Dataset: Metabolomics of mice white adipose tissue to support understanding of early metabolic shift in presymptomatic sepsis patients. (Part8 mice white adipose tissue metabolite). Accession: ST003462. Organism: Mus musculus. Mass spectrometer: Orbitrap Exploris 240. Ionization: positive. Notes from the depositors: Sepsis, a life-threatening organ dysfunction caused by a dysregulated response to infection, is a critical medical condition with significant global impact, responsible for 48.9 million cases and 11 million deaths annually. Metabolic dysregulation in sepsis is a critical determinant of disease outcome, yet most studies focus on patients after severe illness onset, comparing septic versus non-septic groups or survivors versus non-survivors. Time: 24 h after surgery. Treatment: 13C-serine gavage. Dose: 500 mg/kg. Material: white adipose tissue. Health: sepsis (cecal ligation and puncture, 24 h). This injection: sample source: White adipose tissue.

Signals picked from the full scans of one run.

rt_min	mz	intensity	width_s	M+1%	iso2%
9.74	557.414	1.7e5	11	-	-
9.75	584.358	5.6e5	9	39	-
9.75	372.347	4.4e5	4	-	-
9.75	394.329	2.2e5	3	-	-
9.76	444.362	1.3e6	4	26	-
9.76	449.318	5.1e5	4	27	-
9.76	391.315	2.2e5	4	-	-
9.78	343.296	2.0e5	6	-	-
9.80	267.194	1.7e5	8	-	-
9.81	227.201	3.1e5	5	-	-
9.82	406.120	2.4e5	4	-	-
9.82	209.190	1.6e5	8	-	-
9.86	571.429	2.7e5	16	31	-
9.87	383.141	2.5e5	4	-	-
9.87	214.217	2.3e5	4	-	-
9.90	343.332	6.3e5	5	28	-
9.92	289.237	1.8e5	5	-	-
9.95	285.242	3.0e5	9	-	-
9.97	329.211	2.2e5	4	-	-
9.97	243.195	1.6e5	9	-	-
9.97	276.290	1.6e5	4	-	-
9.98	590.322	1.8e5	4	-	-
9.99	480.157	4.7e5	4	43	24
9.99	445.120	4.0e5	3	34	-
9.99	167.055	2.2e5	3	-	-
10.00	371.101	5.5e5	4	26	-
10.00	297.082	4.2e5	3	-	-
10.00	223.064	2.9e5	5	-	-
10.03	566.322	6.0e5	4	35	-
10.04	542.322	5.0e5	4	-	-
10.04	367.251	2.0e5	4	-	-
10.05	272.258	1.3e6	5	18	-
10.05	353.230	3.7e5	9	27	-
10.05	294.240	3.1e5	5	-	-
10.05	400.342	1.6e5	5	-	-
10.09	549.416	2.5e5	18	-	-
10.14	360.362	1.8e5	5	-	-
10.16	228.232	1.0e6	4	16	-
10.16	546.355	3.9e5	4	32	-
10.16	250.214	1.7e5	4	-	-
10.20	299.258	7.9e5	11	19	-
10.20	313.274	4.7e5	13	18	-
10.23	508.340	3.2e5	5	34	-
10.24	542.322	1.7e5	5	-	-
10.25	87.084	2.2e5	4	-	-
10.26	261.242	5.8e5	4	11	-
10.27	568.340	1.1e6	5	40	-
10.27	320.316	2.5e5	5	-	-
10.27	303.289	1.9e5	5	-	-
10.28	363.172	8.2e5	4	21	-
10.28	385.154	3.9e5	5	-	-
10.28	311.295	1.6e5	8	-	-
10.30	283.263	3.8e5	83	-	-
10.31	194.115	4.1e5	7	-	-
10.32	325.235	2.1e5	5	-	-
10.35	527.403	1.7e5	21	-	-
10.36	370.295	1.7e5	9	-	-
10.42	570.356	3.2e5	5	45	-
10.47	371.101	8.3e5	5	27	21
10.47	471.236	7.5e5	4	19	-
10.47	364.342	7.0e5	5	20	-
10.47	444.299	4.4e5	5	-	-
10.47	449.254	3.8e5	5	22	-
10.47	487.210	2.6e5	5	-	-
10.47	403.127	1.7e5	5	-	-
10.48	347.316	2.0e5	5	-	-
10.51	228.232	4.2e5	5	16	-
10.51	732.547	1.9e5	6	-	-
10.56	314.268	1.6e5	4	-	-
10.57	279.232	1.7e5	14	-	-
10.58	87.084	2.0e5	7	-	-
10.59	600.468	4.3e5	7	-	-
10.60	379.238	4.2e5	5	29	-
10.61	488.325	1.0e6	5	23	-
10.61	408.368	7.4e5	5	25	-
10.61	515.262	4.4e5	5	26	-
10.61	493.281	3.6e5	5	28	-
10.61	250.086	2.8e5	4	-	-
10.61	496.340	2.5e5	5	25	-
10.61	362.211	2.0e5	4	-	-
10.61	241.216	1.9e5	5	-	-
10.62	520.340	8.7e5	5	32	-
10.62	546.355	6.6e5	4	31	-
10.62	513.418	1.9e5	7	-	-
10.62	557.445	1.6e5	7	-	-
10.65	172.133	8.3e5	7	10	-
10.65	194.115	5.7e5	7	-	-
10.65	188.128	2.3e5	5	-	-
10.66	285.242	1.5e6	5	16	-
10.66	341.209	2.8e5	5	-	-
10.66	320.279	2.2e5	3	-	-
10.67	173.117	2.0e5	11	-	-
10.71	727.451	2.3e5	5	73	-
10.71	261.221	1.8e5	5	-	-
10.72	401.338	1.6e5	5	-	-
10.73	452.395	9.2e5	5	24	-
10.73	532.351	8.9e5	5	32	-
10.74	705.437	3.2e5	5	71	-
10.74	688.521	2.6e5	6	48	-
10.76	368.425	3.5e5	58	-	-
